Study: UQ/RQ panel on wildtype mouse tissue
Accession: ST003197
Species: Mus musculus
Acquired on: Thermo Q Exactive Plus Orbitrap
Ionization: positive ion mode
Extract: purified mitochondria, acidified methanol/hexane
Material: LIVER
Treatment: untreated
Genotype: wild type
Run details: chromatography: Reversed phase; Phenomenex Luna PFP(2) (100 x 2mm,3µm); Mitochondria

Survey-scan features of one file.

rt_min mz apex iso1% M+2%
10.48 883.524 2.5e4 - -
10.48 867.465 2.3e4 - -
10.48 794.430 3.8e4 - -
10.48 890.460 2.0e4 - -
10.48 855.426 1.8e4 - -
10.48 829.505 1.7e4 - -
10.48 834.496 1.6e4 - -
10.49 818.576 1.8e4 - -
10.50 856.410 3.5e4 - -
10.50 886.552 2.9e4 - -
10.50 861.541 2.7e4 - -
10.50 880.440 1.9e4 - -
10.50 852.570 3.0e4 - -
10.50 814.529 2.3e4 - -
10.50 795.442 2.3e4 - -
10.50 862.439 2.0e4 - -
10.50 810.479 1.9e4 - -
10.51 833.590 2.0e4 - -
10.51 778.475 3.7e4 - -
10.51 828.517 3.1e4 - -
10.51 817.562 2.2e4 - -
10.51 890.462 1.7e4 - -
10.51 882.510 1.6e4 - -
10.51 900.746 2.0e4 59 -
10.51 834.604 1.7e4 - -
10.52 886.575 2.8e4 - -
10.52 833.603 2.1e4 - -
10.53 905.587 1.6e4 - -
10.53 814.541 2.2e4 - -
10.53 872.710 2.2e4 - -
10.53 785.474 2.2e4 - -
10.53 794.430 3.1e4 - -
10.53 764.748 2.7e4 - -
10.54 828.513 3.6e4 - -
10.54 887.569 3.0e4 - -
10.54 883.536 2.4e4 - -
10.54 833.590 2.1e4 - -
10.54 808.467 2.4e4 - -
10.54 834.491 1.7e4 - -
10.54 805.495 1.6e4 - -
10.55 778.542 3.6e4 - -
10.55 852.568 2.7e4 - -
10.55 767.252 1.5e4 - -
10.55 776.540 1.6e4 - -
10.56 785.482 2.4e4 - -
10.56 811.624 3.0e4 - -
10.57 817.571 2.9e4 - -
10.57 833.601 2.4e4 - -
10.57 766.768 2.5e4 - -
10.57 882.526 2.5e4 - -
10.57 833.243 2.0e4 - -
10.57 829.515 1.8e4 - -
10.57 828.525 3.4e4 - -
10.57 874.497 1.7e4 - -
10.58 826.488 2.4e4 - -
10.58 861.540 3.0e4 - -
10.59 816.562 5.1e4 - -
10.59 805.481 2.6e4 - -
10.59 829.527 2.3e4 - -
10.59 872.716 2.3e4 - -
10.59 882.512 2.2e4 - -
10.59 890.457 1.9e4 - -
10.59 830.517 1.7e4 - -
10.59 766.306 3.1e4 - -
10.60 833.595 2.3e4 - -
10.61 814.529 2.1e4 - -
10.62 779.535 2.9e4 - -
10.62 785.491 2.5e4 - -
10.63 841.451 1.9e4 - -
10.63 620.439 2.4e4 - -
10.63 884.535 1.6e4 - -
10.64 832.253 2.1e4 - -
10.64 861.564 3.2e4 - -
10.64 771.577 3.1e4 - -
10.64 826.488 2.1e4 - -
10.64 834.602 1.8e4 - -
10.64 854.423 1.7e4 - -
10.64 810.480 2.6e4 - -
10.64 857.530 2.1e4 - -
10.64 900.554 1.5e4 - -
10.65 852.541 2.3e4 - -
10.65 785.479 2.1e4 - -
10.65 808.578 5.7e4 - -
10.65 828.525 3.8e4 - -
10.65 872.715 2.2e4 - -
10.65 905.587 1.8e4 - -
10.66 853.550 1.5e4 - -
10.67 887.574 3.3e4 - -
10.67 886.570 3.2e4 - -
10.67 883.535 2.6e4 - -
10.67 841.451 2.4e4 - -
10.67 857.508 1.9e4 - -
10.67 814.529 1.9e4 - -
10.67 873.715 1.6e4 - -
10.67 852.572 2.5e4 - -
10.67 829.531 2.0e4 - -
10.68 784.490 3.3e4 - -
10.68 908.536 1.8e4 - -
10.68 856.433 2.8e4 - -
10.68 703.583 2.0e4 - -
10.69 832.241 1.6e4 - -
10.69 884.537 1.6e4 - -
10.69 779.535 3.2e4 - -
10.69 703.570 2.2e4 - -
10.70 805.482 2.6e4 - -
10.70 872.708 1.6e4 - -
10.70 880.444 1.5e4 - -
10.70 752.532 2.8e4 42 -
10.70 620.439 2.6e4 - -
10.70 764.814 2.4e4 - -
10.70 800.477 1.9e4 - -
10.70 882.527 1.9e4 - -
10.70 800.484 1.7e4 - -
10.71 852.547 2.0e4 - -
10.71 862.433 1.5e4 - -
10.71 904.597 4.1e4 - -
10.71 703.580 2.3e4 - -
10.72 872.722 2.1e4 - -
10.72 857.509 1.8e4 - -
10.72 785.480 1.9e4 - -
10.73 841.443 2.7e4 - -
10.73 767.250 1.5e4 - -
10.73 856.413 2.8e4 - -
10.73 832.241 1.5e4 - -
10.73 878.576 4.8e4 - -
10.73 872.711 2.1e4 - -
10.73 830.421 1.7e4 - -
10.74 703.569 2.4e4 50 -
10.74 834.239 1.8e4 - -
10.74 879.572 1.8e4 - -
10.75 828.540 3.0e4 - -
10.75 814.531 1.8e4 - -
10.75 882.522 2.2e4 - -
10.75 832.258 2.2e4 - -
10.76 818.443 3.4e4 - -
10.76 886.550 2.7e4 - -
10.76 817.572 2.2e4 - -
10.76 747.573 2.2e4 - -
10.76 784.485 2.8e4 - -
10.76 800.487 1.5e4 - -
10.77 861.569 3.1e4 - -
10.77 903.592 4.3e4 - -
10.77 785.491 1.8e4 - -
10.77 752.522 2.4e4 - -
10.77 854.421 1.8e4 - -
10.77 835.532 1.6e4 - -
10.78 862.444 1.9e4 - -
10.78 856.412 2.7e4 - -
10.78 882.510 1.9e4 - -
10.78 879.588 1.8e4 - -
10.78 776.546 1.7e4 - -
10.78 909.540 1.6e4 - -
10.78 817.579 2.2e4 - -
10.79 881.523 3.2e4 - -
10.79 867.462 2.8e4 - -
10.80 841.449 2.4e4 - -
10.80 805.493 1.9e4 - -
10.80 828.540 2.8e4 - -
10.80 800.479 2.2e4 - -
10.80 907.526 2.8e4 - -
10.80 760.480 1.5e4 - -
10.81 882.524 2.2e4 - -
10.81 628.536 3.3e4 - -
10.81 835.541 2.1e4 - -
10.81 817.557 2.0e4 - -
10.81 834.599 2.1e4 - -
10.82 767.253 1.5e4 - -
10.82 852.573 2.2e4 - -
10.83 620.440 2.5e4 - -
10.83 620.435 1.8e4 - -
10.84 882.514 1.6e4 - -
10.84 851.493 1.8e4 - -
10.84 785.497 1.6e4 - -
10.85 833.598 3.4e4 - -
10.85 879.577 2.0e4 - -
10.85 764.233 1.9e4 - -
10.85 835.532 2.0e4 - -
10.85 872.722 2.0e4 - -
10.85 862.440 1.6e4 - -
10.85 837.548 2.2e4 - -
10.85 716.260 1.9e4 - -
10.86 908.530 1.6e4 - -
10.87 804.469 4.0e4 - -
10.87 817.559 1.7e4 - -
10.87 829.533 1.5e4 - -
10.88 784.582 2.2e4 - -
10.88 826.475 2.2e4 - -
10.88 929.776 2.2e4 - -
10.88 805.492 1.8e4 - -
10.88 881.531 2.5e4 - -
10.88 857.423 2.1e4 - -
10.88 909.522 1.6e4 - -
10.88 835.545 1.6e4 - -
10.88 832.434 1.5e4 - -
10.89 800.471 2.7e4 - -
10.89 883.525 1.5e4 - -
10.89 828.546 2.4e4 - -
10.89 852.572 1.9e4 - -
10.89 856.411 3.0e4 - -
10.89 908.517 1.6e4 - -
